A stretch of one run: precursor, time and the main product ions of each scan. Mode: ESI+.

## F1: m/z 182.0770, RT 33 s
136.075; I=100 / 165.054; I=55 / 182.079; I=52 / 123.042; I=29 / 119.048; I=23 / 147.041; I=18 / 124.045; I=4

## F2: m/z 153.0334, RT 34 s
136.015; I=100 / 110.033; I=77 / 128.042; I=17 / 138.038; I=14 / 132.028; I=12 / 108.041; I=10

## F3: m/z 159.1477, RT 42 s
159.147; I=100 / 106.990; I=24 / 86.094; I=21 / 124.999; I=12 / 113.967; I=9 / 114.971; I=8 / 142.093; I=8 / 128.950; I=7 / 113.069; I=6 / 135.950; I=6 / 84.078; I=5 / 87.099; I=5 / 146.963; I=5 / 153.960; I=5

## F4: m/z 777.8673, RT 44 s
558.889; I=100 / 386.983; I=66 / 777.862; I=53 / 686.798; I=52 / 541.876; I=31 / 313.930; I=20 / 285.932; I=19 / 212.056; I=19 / 559.887; I=16 / 531.896; I=14 / 514.851; I=13 / 687.778; I=12 / 496.839; I=12 / 759.860; I=12

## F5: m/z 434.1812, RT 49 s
434.184; I=100 / 283.077; I=23 / 201.067; I=13 / 233.989; I=12 / 306.123; I=12 / 374.170; I=11 / 354.964; I=10 / 169.092; I=9 / 218.968; I=9 / 219.036; I=9 / 323.005; I=9 / 234.125; I=9 / 323.155; I=9 / 258.204; I=8

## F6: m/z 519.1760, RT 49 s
519.177; I=100 / 316.109; I=18 / 368.041; I=14 / 447.155; I=11 / 98.982; I=10 / 223.894; I=9 / 244.083; I=9 / 253.055; I=9 / 300.105; I=9 / 318.111; I=8 / 470.955; I=8 / 362.172; I=8 / 79.053; I=7 / 298.097; I=7

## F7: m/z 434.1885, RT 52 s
434.190; I=100 / 382.160; I=13 / 365.899; I=10 / 215.188; I=9 / 232.116; I=9 / 138.103; I=8 / 169.102; I=7 / 227.151; I=7 / 240.169; I=7 / 321.217; I=7 / 255.972; I=6 / 81.036; I=6 / 169.119; I=6 / 337.210; I=6

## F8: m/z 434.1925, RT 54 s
434.190; I=100 / 295.987; I=11 / 350.224; I=11 / 215.187; I=9 / 271.166; I=9 / 352.265; I=8 / 361.094; I=8 / 144.043; I=7 / 159.949; I=7 / 218.083; I=7 / 333.921; I=7 / 272.142; I=7 / 351.146; I=6 / 205.041; I=6

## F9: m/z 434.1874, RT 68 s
434.190; I=100 / 169.095; I=11 / 201.070; I=10 / 272.140; I=6 / 257.198; I=4 / 348.159; I=4 / 239.100; I=4 / 167.123; I=3 / 198.164; I=3 / 321.102; I=3 / 274.154; I=3 / 392.173; I=3 / 251.061; I=3 / 220.110; I=3

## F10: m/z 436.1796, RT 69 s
434.188; I=100 / 436.185; I=15 / 201.068; I=15 / 127.085; I=9 / 306.121; I=6 / 323.158; I=5 / 416.179; I=5 / 261.034; I=5 / 323.096; I=5 / 138.053; I=4 / 425.271; I=4

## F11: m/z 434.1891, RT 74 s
434.190; I=100 / 323.153; I=10 / 127.088; I=9 / 169.091; I=7 / 272.144; I=5 / 201.069; I=5 / 170.098; I=5 / 346.936; I=4 / 165.102; I=4 / 257.192; I=4 / 369.436; I=4 / 171.108; I=4 / 204.056; I=4 / 417.169; I=4

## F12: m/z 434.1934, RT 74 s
434.188; I=100 / 169.098; I=11 / 392.185; I=8 / 323.152; I=7 / 272.147; I=4 / 201.066; I=4 / 416.178; I=4 / 245.138; I=3 / 246.094; I=2 / 352.712; I=2 / 170.096; I=2 / 234.082; I=2 / 342.314; I=2 / 349.166; I=2

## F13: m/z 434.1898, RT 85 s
434.189; I=100 / 169.097; I=12 / 127.086; I=5 / 217.105; I=4 / 168.111; I=3 / 323.156; I=3 / 392.191; I=3 / 183.109; I=3 / 306.131; I=3 / 374.172; I=3 / 321.137; I=2 / 159.059; I=2 / 145.023; I=2 / 303.894; I=2

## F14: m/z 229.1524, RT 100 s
229.153; I=100 / 204.965; I=11 / 183.149; I=10 / 177.985; I=8 / 207.053; I=6 / 181.093; I=6 / 119.950; I=5 / 206.969; I=5 / 227.104; I=5 / 151.143; I=4 / 186.949; I=4

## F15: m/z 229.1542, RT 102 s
229.152; I=100 / 163.939; I=11 / 219.134; I=10 / 189.979; I=10 / 164.941; I=9 / 182.103; I=8 / 223.056; I=8 / 203.026; I=8 / 205.016; I=7 / 142.965; I=7 / 117.072; I=7 / 132.104; I=7 / 116.071; I=6 / 137.062; I=6

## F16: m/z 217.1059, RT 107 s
217.103; I=100 / 194.950; I=10 / 140.984; I=7 / 177.010; I=7 / 206.050; I=5

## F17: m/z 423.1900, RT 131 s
423.187; I=100 / 261.126; I=15 / 217.076; I=15 / 177.020; I=13 / 310.122; I=13 / 190.086; I=11 / 334.656; I=11 / 263.133; I=10 / 335.021; I=10 / 421.112; I=10 / 234.058; I=10 / 143.080; I=9 / 337.020; I=9 / 421.078; I=9

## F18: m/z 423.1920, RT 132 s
423.189; I=100 / 235.081; I=42 / 421.117; I=18 / 264.112; I=11 / 261.135; I=11 / 193.068; I=10 / 217.069; I=8 / 421.195; I=8 / 190.059; I=7 / 294.114; I=7 / 231.180; I=7 / 156.805; I=6 / 293.336; I=6 / 172.051; I=6

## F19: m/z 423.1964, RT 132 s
423.196; I=100 / 235.081; I=33 / 190.061; I=13 / 421.109; I=12 / 292.102; I=9 / 217.070; I=9 / 236.083; I=9 / 261.130; I=8 / 207.087; I=8 / 193.069; I=8 / 342.265; I=8 / 162.052; I=7 / 309.951; I=6 / 192.068; I=6

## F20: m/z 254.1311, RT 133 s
239.148; I=100 / 89.058; I=65 / 133.084; I=46 / 103.040; I=32 / 207.122; I=16 / 147.062; I=14 / 119.072; I=10 / 151.099; I=10 / 120.080; I=9 / 212.919; I=6 / 140.140; I=6 / 195.124; I=6 / 221.130; I=6 / 225.111; I=5

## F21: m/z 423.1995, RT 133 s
423.197; I=100 / 235.082; I=56 / 421.111; I=22 / 190.056; I=13 / 217.070; I=12 / 292.105; I=9 / 165.076; I=9 / 264.110; I=9 / 187.174; I=8 / 189.079; I=8 / 186.072; I=8 / 236.093; I=8 / 310.114; I=7 / 266.098; I=6

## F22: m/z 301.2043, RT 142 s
283.174; I=100 / 133.085; I=28 / 89.059; I=28 / 177.111; I=15 / 284.178; I=11

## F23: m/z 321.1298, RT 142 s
319.136; I=100 / 321.130; I=22

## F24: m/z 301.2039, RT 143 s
283.174; I=100 / 133.085; I=26 / 89.059; I=24 / 284.177; I=15 / 177.111; I=12

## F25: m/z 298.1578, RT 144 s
283.174; I=100 / 89.059; I=67 / 133.086; I=34 / 177.110; I=28 / 103.037; I=23 / 195.122; I=9 / 131.069; I=8 / 175.096; I=8 / 239.149; I=6 / 147.064; I=5 / 251.146; I=5

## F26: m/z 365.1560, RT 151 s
365.158; I=100 / 363.161; I=49 / 245.129; I=5 / 120.079; I=5 / 305.153; I=4 / 251.150; I=4 / 183.149; I=4 / 224.028; I=4 / 321.128; I=4 / 277.079; I=3 / 224.162; I=3 / 110.098; I=3 / 213.075; I=3 / 231.088; I=3

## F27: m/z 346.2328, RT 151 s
327.200; I=100 / 89.059; I=59 / 133.085; I=40 / 328.202; I=30 / 177.112; I=23 / 239.148; I=6 / 344.228; I=6 / 178.118; I=4 / 329.205; I=4 / 221.136; I=4 / 134.086; I=4

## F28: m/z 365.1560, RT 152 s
363.162; I=100 / 365.158; I=23 / 305.156; I=11

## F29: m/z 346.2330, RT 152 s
327.201; I=100 / 133.084; I=42 / 89.059; I=42 / 328.204; I=31 / 177.111; I=18 / 283.176; I=4 / 134.088; I=4

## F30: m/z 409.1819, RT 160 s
407.187; I=100 / 409.186; I=42 / 349.181; I=10

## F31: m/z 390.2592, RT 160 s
371.226; I=100 / 89.059; I=33 / 133.085; I=32 / 372.231; I=23 / 177.112; I=17 / 388.254; I=13 / 373.234; I=5 / 221.139; I=4

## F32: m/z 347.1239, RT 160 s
347.125; I=100 / 240.099; I=14 / 190.050; I=13 / 319.131; I=13 / 242.077; I=11 / 141.066; I=10 / 273.127; I=9 / 283.106; I=8 / 284.090; I=8 / 213.075; I=8 / 248.988; I=7 / 175.121; I=7 / 213.099; I=7 / 198.095; I=6

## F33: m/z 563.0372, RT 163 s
293.013; I=100 / 294.014; I=18 / 295.009; I=12

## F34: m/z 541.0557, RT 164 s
271.030; I=100 / 156.011; I=38 / 272.033; I=12 / 273.030; I=4 / 157.011; I=4

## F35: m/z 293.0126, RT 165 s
293.013; I=100 / 229.001; I=8 / 205.089; I=8 / 81.068; I=8 / 120.080; I=8 / 145.105; I=7 / 190.942; I=7 / 193.139; I=6 / 153.055; I=5 / 282.814; I=5 / 201.118; I=5 / 171.137; I=4

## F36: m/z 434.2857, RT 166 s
415.253; I=100 / 89.059; I=36 / 133.085; I=35 / 432.280; I=30 / 416.257; I=21 / 177.111; I=19 / 221.138; I=6 / 417.258; I=6

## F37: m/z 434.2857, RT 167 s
415.253; I=100 / 89.059; I=37 / 432.280; I=36 / 133.085; I=36 / 416.258; I=22 / 177.111; I=20 / 221.139; I=8 / 417.261; I=5

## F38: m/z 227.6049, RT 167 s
163.029; I=100 / 183.075; I=97 / 205.089; I=95 / 161.065; I=78 / 145.017; I=57 / 207.055; I=57 / 148.057; I=34 / 139.053; I=32 / 126.044; I=21 / 224.028; I=21 / 100.990; I=20 / 181.038; I=20 / 187.051; I=18 / 196.920; I=18

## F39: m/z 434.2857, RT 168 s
415.253; I=100 / 133.085; I=38 / 89.059; I=30 / 432.279; I=26 / 416.256; I=20 / 177.111; I=18 / 221.137; I=5 / 417.257; I=5 / 134.090; I=4

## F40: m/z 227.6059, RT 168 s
205.093; I=100 / 161.064; I=86 / 207.056; I=54 / 145.016; I=44 / 183.072; I=38 / 166.068; I=36 / 186.955; I=34 / 163.029; I=29 / 190.052; I=23 / 163.949; I=23 / 133.076; I=21 / 172.001; I=21 / 196.086; I=19 / 145.986; I=17

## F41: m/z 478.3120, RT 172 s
459.279; I=100 / 476.306; I=60 / 133.085; I=35 / 89.059; I=32 / 460.283; I=24 / 177.111; I=17 / 221.138; I=7 / 461.285; I=4

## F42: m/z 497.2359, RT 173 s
497.235; I=100 / 495.238; I=43 / 473.227; I=3 / 362.148; I=2 / 239.128; I=2 / 379.154; I=2 / 324.029; I=2 / 299.191; I=2 / 473.056; I=2 / 170.077; I=2 / 182.073; I=2 / 230.921; I=2 / 376.424; I=2 / 473.028; I=2

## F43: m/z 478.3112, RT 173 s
459.280; I=100 / 476.305; I=52 / 89.059; I=45 / 133.085; I=41 / 177.111; I=25 / 460.284; I=22 / 221.138; I=9 / 461.283; I=5 / 415.250; I=5 / 265.161; I=4

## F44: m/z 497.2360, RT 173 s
495.241; I=100 / 497.234; I=59 / 437.234; I=13

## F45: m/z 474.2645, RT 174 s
459.279; I=100 / 133.085; I=45 / 89.059; I=42 / 177.112; I=21 / 460.282; I=14 / 221.138; I=8 / 265.161; I=5

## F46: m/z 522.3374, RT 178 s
503.306; I=100 / 520.333; I=93 / 89.059; I=46 / 133.085; I=46 / 177.111; I=22 / 504.310; I=22 / 221.138; I=7 / 522.336; I=4 / 505.312; I=4

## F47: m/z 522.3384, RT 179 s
503.306; I=100 / 520.332; I=90 / 133.085; I=50 / 89.059; I=46 / 177.111; I=22 / 504.308; I=20 / 221.136; I=6 / 265.164; I=5 / 522.342; I=5 / 505.310; I=4

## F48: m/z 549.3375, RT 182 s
547.332; I=100 / 133.085; I=98 / 89.059; I=76 / 177.111; I=54 / 221.138; I=17 / 309.191; I=10 / 503.302; I=9 / 134.089; I=9 / 265.164; I=8 / 353.215; I=7 / 178.115; I=6 / 549.340; I=5 / 175.096; I=5 / 131.069; I=5

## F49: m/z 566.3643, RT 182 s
564.359; I=100 / 547.332; I=65 / 133.085; I=31 / 89.059; I=31 / 548.334; I=14 / 177.111; I=12 / 566.365; I=5 / 221.138; I=5

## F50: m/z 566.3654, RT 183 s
564.360; I=100 / 547.333; I=66 / 133.085; I=23 / 89.059; I=22 / 548.335; I=16 / 177.111; I=13 / 566.364; I=6

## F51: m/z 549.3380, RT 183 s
547.331; I=100 / 133.085; I=99 / 89.059; I=81 / 177.111; I=68 / 221.139; I=20 / 265.163; I=12 / 309.190; I=8 / 178.115; I=8 / 134.086; I=7 / 87.042; I=7 / 549.338; I=7 / 131.072; I=6 / 503.304; I=4 / 175.094; I=4

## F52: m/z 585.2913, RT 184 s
583.294; I=100 / 525.287; I=15 / 585.294; I=14

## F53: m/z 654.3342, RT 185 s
654.339; I=100 / 133.080; I=29 / 588.727; I=25 / 652.393; I=22 / 403.170; I=21 / 387.065; I=20 / 197.067; I=20 / 646.453; I=20 / 173.074; I=19 / 651.732; I=19 / 363.115; I=18 / 451.008; I=18 / 300.115; I=18 / 322.993; I=18

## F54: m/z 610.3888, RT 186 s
608.386; I=100 / 591.358; I=45 / 89.059; I=34 / 133.085; I=28 / 592.364; I=15 / 177.111; I=13 / 610.388; I=7 / 221.140; I=4

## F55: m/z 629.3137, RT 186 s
629.314; I=100 / 627.312; I=38 / 360.118; I=5 / 288.079; I=3 / 293.151; I=3 / 567.992; I=3 / 116.075; I=3 / 531.137; I=3 / 253.082; I=3 / 499.864; I=3 / 307.051; I=2 / 518.172; I=2 / 608.658; I=2 / 206.987; I=2

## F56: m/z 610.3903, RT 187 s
608.384; I=100 / 591.359; I=43 / 133.085; I=30 / 89.059; I=24 / 177.111; I=12 / 592.362; I=11 / 610.385; I=5

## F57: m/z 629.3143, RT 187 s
627.319; I=100 / 629.316; I=97 / 569.317; I=12 / 570.315; I=7 / 378.048; I=5 / 627.199; I=4

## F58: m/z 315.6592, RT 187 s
315.657; I=100 / 174.070; I=39 / 233.067; I=32 / 293.151; I=28 / 163.031; I=27 / 144.077; I=27 / 251.083; I=25 / 314.153; I=19 / 227.103; I=18 / 218.097; I=17 / 189.042; I=15 / 309.034; I=14 / 207.051; I=14 / 307.174; I=12

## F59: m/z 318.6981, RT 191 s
89.059; I=100 / 283.107; I=64 / 241.096; I=53 / 133.085; I=52 / 301.116; I=48 / 177.110; I=34 / 302.102; I=29 / 102.066; I=25 / 226.073; I=23 / 256.101; I=22 / 155.097; I=21 / 146.094; I=17 / 213.101; I=16 / 221.138; I=15

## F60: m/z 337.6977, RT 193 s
188.111; I=100 / 166.091; I=92 / 89.059; I=91 / 267.123; I=64 / 164.066; I=63 / 144.078; I=57 / 315.153; I=52 / 200.131; I=43 / 293.135; I=43 / 324.938; I=41 / 232.131; I=40 / 132.086; I=39 / 273.043; I=39 / 196.087; I=37

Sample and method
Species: Homo sapiens
MS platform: maXis
Study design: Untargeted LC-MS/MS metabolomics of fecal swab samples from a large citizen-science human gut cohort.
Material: feces
Extract: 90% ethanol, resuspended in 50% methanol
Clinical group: unhealthy (not otherwise specified)
Project: AmericanGut3K dataset
Accession: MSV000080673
